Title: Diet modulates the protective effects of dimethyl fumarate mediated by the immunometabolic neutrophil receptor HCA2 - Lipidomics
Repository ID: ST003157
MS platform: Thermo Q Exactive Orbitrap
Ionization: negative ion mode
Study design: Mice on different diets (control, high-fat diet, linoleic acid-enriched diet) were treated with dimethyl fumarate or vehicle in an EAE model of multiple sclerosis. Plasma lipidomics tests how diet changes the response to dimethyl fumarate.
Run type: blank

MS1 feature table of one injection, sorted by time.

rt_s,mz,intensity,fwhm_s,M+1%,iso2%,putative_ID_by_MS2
202,1285.679,1.5e5,12,56,-,
202,1353.662,1.2e5,6,-,-,
202,825.275,1.1e5,12,-,-,
202,469.283,1.1e5,8,-,-,
204,485.337,8.2e6,9,25,4,
204,473.282,8.2e5,9,28,-,
204,553.325,7.3e5,10,26,-,
204,484.331,5.3e5,10,-,-,
204,621.312,3.5e5,10,-,-,
204,689.300,2.8e5,10,28,-,
204,543.296,2.2e5,9,-,-,
204,585.262,2.1e5,16,34,-,
204,570.314,1.5e5,9,-,-,
204,993.665,1.5e5,6,49,-,
204,971.682,1.0e5,7,-,-,
204,1465.966,9.6e4,20,-,-,
204,961.250,9.5e4,10,-,-,
204,489.277,9.2e4,6,-,-,
204,893.262,9.2e4,10,-,-,
204,611.283,8.6e4,6,-,-,
204,1061.652,8.1e4,6,-,-,
205,757.287,2.0e5,9,-,-,
206,321.210,1.3e5,9,-,-,
206,721.237,8.9e4,10,-,-,
206,680.415,8.8e4,14,34,-,
213,655.423,3.7e5,11,40,11,
228,489.279,1.2e5,8,32,6,
255,825.111,8.1e4,9,46,28,
256,441.204,2.0e5,9,29,5,
256,398.235,1.8e5,7,27,-,
258,396.219,2.4e5,9,26,-,
266,981.135,8.1e4,8,60,30,
278,423.328,8.0e4,8,34,-,
283,655.424,4.7e5,8,46,12,C39H59O8-
283,967.575,1.3e5,8,60,44,
283,994.594,8.2e4,8,71,24,
302,987.624,1.4e5,9,60,19,
304,465.305,1.7e5,9,33,5,
313,690.775,7.5e5,8,28,109,
313,694.768,5.2e5,8,32,40,
